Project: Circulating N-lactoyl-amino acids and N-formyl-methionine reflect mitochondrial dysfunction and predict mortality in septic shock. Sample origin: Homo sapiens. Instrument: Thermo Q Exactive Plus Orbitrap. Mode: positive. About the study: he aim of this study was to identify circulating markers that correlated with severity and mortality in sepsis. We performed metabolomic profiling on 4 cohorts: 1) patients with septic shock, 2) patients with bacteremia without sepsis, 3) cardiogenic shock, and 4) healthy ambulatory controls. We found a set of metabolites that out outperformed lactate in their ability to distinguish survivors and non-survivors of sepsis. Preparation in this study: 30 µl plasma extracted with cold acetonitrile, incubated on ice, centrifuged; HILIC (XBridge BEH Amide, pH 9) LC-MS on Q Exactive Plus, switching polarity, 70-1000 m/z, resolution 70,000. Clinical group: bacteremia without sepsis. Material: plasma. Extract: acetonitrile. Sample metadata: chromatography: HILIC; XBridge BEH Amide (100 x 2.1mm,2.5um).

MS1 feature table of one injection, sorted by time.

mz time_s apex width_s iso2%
314.225 152 4.1e4 17 -
330.227 152 3.6e4 25 -
375.098 152 3.4e4 38 -
312.217 154 3.8e5 24 -
96.044 154 3.0e5 13 -
167.079 154 1.8e5 9 -
356.243 154 1.1e5 27 -
336.217 154 6.9e4 21 -
533.295 154 6.3e4 14 -
155.154 154 6.1e4 18 -
102.066 155 3.7e5 12 -
167.073 155 1.2e5 14 -
265.116 155 5.3e4 40 -
234.043 155 4.3e4 14 -
258.162 155 4.2e4 14 -
111.020 156 8.1e4 12 -
140.068 156 5.3e4 19 -
489.281 156 4.0e4 35 -
140.071 156 3.8e4 12 -
881.756 156 3.5e4 33 -
188.014 157 7.9e4 10 -
90.037 159 5.3e4 15 -
150.058 160 5.7e5 14 -
86.060 160 5.7e5 14 -
208.112 160 8.4e4 10 -
132.048 160 4.2e4 12 -
243.149 161 4.3e5 11 -
533.325 161 1.6e5 33 -
199.083 161 1.4e5 12 -
300.217 161 1.1e5 24 -
221.065 161 8.2e4 12 -
267.077 161 8.0e4 12 -
211.119 161 3.7e4 11 -
358.259 162 3.0e5 26 -
167.093 162 2.9e5 12 -
467.348 162 1.9e5 36 -
488.277 162 1.4e5 33 -
470.288 162 1.2e5 25 -
458.205 162 8.2e4 40 -
534.317 162 6.2e4 38 -
510.259 162 5.9e4 33 -
285.163 162 5.2e4 7 -
507.125 162 3.3e4 29 -
327.207 164 6.6e5 15 -
142.061 164 8.6e4 12 -
303.149 165 3.5e4 11 -
232.064 166 6.0e4 19 -
132.081 166 4.4e4 10 -
432.311 167 9.9e5 36 -
128.082 167 4.1e5 10 -
512.335 167 3.0e5 37 5
415.304 167 1.7e5 36 -
235.119 167 1.6e5 14 -
144.928 167 8.6e4 34 -
245.096 167 7.6e4 11 -
468.351 167 5.8e4 35 -
199.108 167 5.0e4 15 -
212.103 167 4.3e4 12 -
579.263 167 3.6e4 25 -
288.211 167 3.4e4 12 -
271.165 169 1.7e5 31 -
234.085 169 3.6e4 12 -
495.289 170 5.9e4 33 -
248.168 170 5.0e4 21 -
538.281 170 4.7e4 29 -
137.046 171 1.1e5 14 -
85.028 171 9.4e4 20 -
162.058 171 6.8e4 25 -
183.074 171 4.1e4 10 -
127.039 171 3.6e4 23 -
140.082 172 4.6e5 13 -
433.314 172 2.8e5 36 -
132.987 172 2.2e5 15 -
135.997 172 1.9e5 13 -
360.274 172 1.1e5 26 -
313.219 172 9.7e4 32 -
293.147 172 9.6e4 28 -
139.988 172 6.8e4 27 -
290.230 172 5.5e4 21 -
243.084 172 4.8e4 14 -
174.055 172 3.9e4 15 -
414.300 174 6.1e5 35 -
163.034 174 1.3e5 16 -
311.176 174 5.8e4 11 -
314.171 174 5.2e4 13 -
249.104 174 4.7e4 10 -
291.250 174 4.3e4 17 -
472.303 175 7.6e5 33 -
479.229 175 1.1e5 32 -
359.124 175 1.1e5 41 -
202.086 175 9.5e4 26 -
245.186 175 8.3e4 22 -
247.108 175 4.4e4 25 -
445.161 175 4.1e4 14 -
304.056 175 4.0e4 14 -
194.085 175 3.6e4 10 -
151.062 176 4.8e5 4 -
137.071 176 2.3e5 29 -
281.105 176 2.2e5 14 -
143.082 176 9.9e4 14 -
258.185 176 7.8e4 13 -
512.189 176 5.5e4 19 -
188.054 176 4.4e4 11 -
187.108 177 4.1e4 13 -
166.072 179 2.4e5 11 -
215.070 179 3.9e4 8 -
151.062 180 8.9e5 9 -
308.085 180 8.8e5 11 -
305.086 180 7.1e5 11 -
154.061 180 6.9e5 10 -
283.104 180 5.1e5 11 -
286.103 180 5.0e5 13 -
324.059 180 4.7e5 11 7
193.097 180 4.6e5 11 -
122.081 180 4.0e5 24 -
341.157 180 3.2e5 10 -
321.060 180 2.8e5 11 -
494.285 180 2.3e5 29 -
112.051 180 1.9e5 13 -
136.062 180 1.9e5 13 -
141.139 180 1.8e5 11 -
495.379 180 8.6e4 20 -
185.092 180 6.9e4 11 -
290.175 180 6.6e4 9 -
108.056 180 6.0e4 25 -
386.124 180 5.3e4 40 -
288.088 180 5.0e4 24 -
344.156 180 4.8e4 9 -
474.310 180 4.2e4 34 -
135.092 180 3.8e4 11 -
572.364 180 3.7e4 19 -
430.162 180 3.7e4 43 -
430.295 180 3.5e4 34 -
173.078 180 3.3e4 9 -
202.180 181 2.5e5 9 -
274.180 181 4.0e4 9 -
155.070 181 3.5e4 29 -
246.109 184 2.4e5 10 -
107.967 184 1.8e5 31 -
145.076 184 1.5e5 14 -
308.185 184 1.0e5 20 -
269.126 185 8.2e5 6 -
199.001 185 4.8e5 29 40
128.954 185 3.1e5 28 -
285.100 185 2.8e5 6 -
104.992 185 2.3e5 19 -
224.029 185 1.2e5 19 -
227.029 185 6.2e4 10 -
123.941 185 4.2e4 35 -
174.103 186 3.1e5 7 -
200.054 186 1.7e5 5 -
160.025 186 7.3e4 5 -
244.170 186 4.3e4 6 -
110.071 186 4.1e4 50 -
295.066 187 6.0e5 6 -
181.010 187 2.6e5 5 -
182.104 189 5.8e5 6 -
146.060 189 3.2e5 7 -
125.071 189 2.0e5 31 -
325.017 189 1.7e5 5 -
195.099 189 1.6e5 6 -
226.069 189 1.5e5 5 -
105.034 189 1.2e5 24 -
548.259 189 1.1e5 6 -
157.975 189 7.2e4 32 -
289.040 189 5.5e4 6 -
97.076 189 4.0e4 53 -
132.102 189 3.9e4 24 -
251.083 189 3.5e4 7 -
99.067 189 3.4e4 44 -
172.071 189 3.3e4 6 -
257.113 190 7.7e5 7 -
122.081 190 6.4e5 5 -
490.207 190 5.3e5 20 -
376.096 190 3.7e5 7 -
273.084 190 3.3e5 4 -
248.142 190 2.9e5 10 -
118.065 190 2.7e5 11 -
190.050 190 2.7e5 6 -
96.922 190 2.3e5 9 -
186.076 190 2.0e5 6 -
308.070 190 1.9e5 5 -
267.059 190 1.8e5 6 -
144.081 190 1.6e5 9 -
180.066 190 1.2e5 21 -
257.149 190 1.0e5 10 -
230.140 190 8.6e4 69 -
98.919 190 7.7e4 5 -
364.142 190 5.0e4 4 -
147.055 190 5.0e4 26 -
220.108 190 4.5e4 24 -
360.203 191 9.1e5 6 -
80.948 191 7.1e5 12 -
245.077 191 5.2e5 6 -
82.945 191 2.7e5 12 -
251.102 191 2.6e5 5 -
256.300 191 1.9e5 41 -
158.118 191 1.6e5 5 -
130.065 191 1.5e5 12 -
145.079 191 1.3e5 5 -
563.380 191 1.2e5 7 -
196.865 191 9.2e4 5 -
143.073 191 8.0e4 7 -
256.821 191 7.9e4 5 -
530.104 191 6.2e4 9 -
370.172 192 6.5e5 8 -
193.163 192 2.6e5 6 -
198.862 192 8.3e4 6 -
560.114 192 5.4e4 5 -
355.079 193 1.8e5 9 -
274.201 193 1.1e5 11 -
332.243 195 7.5e5 12 -
287.175 195 7.4e5 12 -
339.141 195 7.1e5 8 -
477.186 195 4.2e5 17 -
603.266 195 4.0e5 8 -
152.022 195 3.3e5 9 -
226.082 196 4.3e5 12 -
371.167 196 3.9e5 9 -
86.071 196 2.9e5 11 -
114.733 196 2.2e5 11 -
99.043 196 2.2e5 11 -
113.405 196 2.1e5 8 -
155.093 196 1.4e5 11 -
206.067 196 7.0e4 15 -
258.108 197 2.5e5 12 -
279.131 197 2.3e5 8 -
418.222 197 2.3e5 5 -
71.048 198 1.1e5 11 -
198.058 198 8.0e4 8 -
358.208 198 6.8e4 8 -
871.078 198 6.3e4 27 -
112.050 199 4.4e5 13 -
330.227 200 2.7e5 13 -
200.074 200 1.3e5 7 -
284.185 200 1.2e5 17 -
124.087 202 3.7e5 101 -
312.130 203 4.0e5 10 -
180.088 203 1.4e5 11 -
167.045 203 1.1e5 5 -
79.006 203 1.0e5 8 -
240.071 203 7.5e4 19 -
367.222 203 6.8e4 7 -
142.086 204 2.3e5 11 -
207.059 204 4.3e4 11 -
269.074 204 4.1e4 6 -
229.082 205 2.1e5 9 -
114.128 205 1.2e5 9 -
272.185 205 1.0e5 9 -
211.071 205 9.9e4 7 -
97.028 205 8.9e4 10 -
210.134 205 5.6e4 9 -
160.133 207 3.0e5 12 -
120.011 207 1.3e5 26 -
122.096 207 1.2e5 15 -
133.050 207 1.0e5 9 -
157.061 207 1.0e5 7 -
156.077 207 9.6e4 10 -
478.208 207 8.6e4 7 -
175.054 207 6.5e4 9 -
285.123 207 4.1e4 11 -
271.092 208 7.9e5 9 -
181.061 208 6.5e5 10 -
111.055 208 1.7e5 67 -
137.071 208 1.5e5 36 -
257.149 208 1.4e5 10 -
251.103 208 1.2e5 9 -
152.057 208 8.5e4 9 -
83.086 208 7.2e4 5 -
159.051 208 6.8e4 9 -
169.061 208 6.4e4 10 -
554.143 208 5.7e4 10 -
275.142 208 3.7e4 9 -
155.081 208 3.5e4 10 -
87.092 208 3.4e4 15 -
116.107 209 7.3e5 5 -
125.164 209 4.4e5 5 -
139.050 209 1.5e5 10 -
179.147 209 1.3e5 6 -
223.071 209 9.0e4 8 -
130.159 209 6.9e4 60 -
135.055 209 4.7e4 8 -
121.040 209 4.5e4 11 -
206.102 209 4.1e4 10 -
233.128 209 3.8e4 8 -
259.092 210 3.5e5 9 -
219.076 210 2.5e5 11 -
149.071 210 5.5e4 15 -
127.073 210 5.0e4 8 -
416.191 210 4.9e4 19 -
224.128 210 4.2e4 11 -
128.143 210 3.8e4 5 -
193.061 210 3.4e4 6 -
143.082 212 8.9e4 10 -
79.672 212 7.2e4 11 -
361.273 212 6.8e4 11 -
583.325 212 5.4e4 6 -
623.318 212 5.3e4 8 -
331.150 212 5.1e4 8 -
377.100 212 4.1e4 11 -
150.113 213 6.4e5 6 -
126.066 213 4.4e5 6 -
603.293 213 3.9e5 6 -
621.303 213 2.5e5 6 -
102.128 213 1.6e5 10 -
581.308 213 1.1e5 5 -
638.330 213 9.1e4 6 -
530.104 213 7.5e4 10 -
599.319 213 7.4e4 6 -
605.308 213 6.6e4 5 -
285.027 213 5.9e4 9 -
591.317 213 4.1e4 5 -
528.263 213 3.9e4 5 -
343.041 213 3.5e4 20 -
182.052 213 3.4e4 6 -
163.042 214 6.4e5 9 4
328.142 214 2.6e5 6 -
158.118 214 2.5e5 9 -
298.115 214 2.4e5 9 -
579.293 214 2.3e5 5 -
154.072 214 2.0e5 9 -
597.303 214 1.9e5 5 -
133.032 214 1.4e5 9 -
258.170 214 1.0e5 18 -
167.085 214 7.3e4 16 -
337.274 214 6.6e4 8 -
584.258 214 5.9e4 10 -
614.330 214 5.5e4 5 -
207.049 214 5.2e4 7 -
99.044 214 4.7e4 18 -
194.070 214 4.1e4 19 -
715.090 214 4.0e4 12 -
112.051 215 4.0e5 9 -
197.129 215 2.3e5 9 -
192.069 215 1.3e5 16 -
873.075 215 9.3e4 22 -
206.045 215 7.7e4 7 -
355.080 215 7.3e4 6 -
112.112 215 6.8e4 10 -
83.049 215 5.7e4 17 -
182.067 215 5.7e4 7 -
303.170 215 3.4e4 28 -
227.175 217 2.2e5 6 -
111.092 217 6.8e4 19 -
150.058 217 5.0e4 14 -
169.134 217 3.3e4 7 -
91.054 218 2.5e5 14 -
167.091 218 8.2e4 10 -
321.181 218 5.4e4 5 -
228.123 218 5.1e4 4 -
432.311 219 6.2e5 5 -
547.305 219 2.5e5 5 -
463.171 219 1.5e5 5 -
147.065 219 1.3e5 15 -
481.218 219 8.2e4 6 -
129.055 219 7.3e4 15 -
107.049 219 7.0e4 6 -
454.292 219 5.8e4 7 -
226.107 219 5.1e4 31 -
313.545 219 4.8e4 11 -
141.999 219 4.5e4 9 -
259.104 219 4.3e4 7 -
179.041 220 9.2e5 20 -
100.051 220 8.8e5 10 -
243.134 220 8.3e5 10 -
414.300 220 6.6e5 7 -
344.041 220 2.6e5 20 -
158.154 220 2.3e5 5 -
339.048 220 2.2e5 17 -
148.043 220 2.0e5 6 -
199.083 220 1.7e5 18 -
420.165 220 1.6e5 5 -
181.072 220 1.5e5 11 -
207.113 220 1.3e5 9 -
283.008 220 1.1e5 10 -
285.006 220 1.1e5 9 -
478.197 220 1.0e5 17 -
723.052 220 9.5e4 21 -
449.337 220 8.4e4 7 -
417.554 220 7.7e4 14 -
234.040 220 7.6e4 20 -
468.223 220 7.4e4 5 -
150.055 220 6.5e4 10 -
157.072 220 4.7e4 11 -
870.078 220 4.1e4 17 -
137.060 220 3.9e4 12 -
421.548 220 3.4e4 15 -
553.558 220 3.4e4 17 -
878.067 220 3.3e4 14 -
84.044 221 1.1e6 5 -
342.044 221 1.1e6 20 -
391.053 221 1.1e6 20 -
499.056 221 1.0e6 21 -
393.050 221 9.5e5 20 -
248.092 221 9.5e5 5 -
177.043 221 9.0e5 20 -
285.047 221 8.5e5 19 -
501.053 221 8.1e5 16 -
497.059 221 8.0e5 15 -
129.066 221 7.3e5 5 -
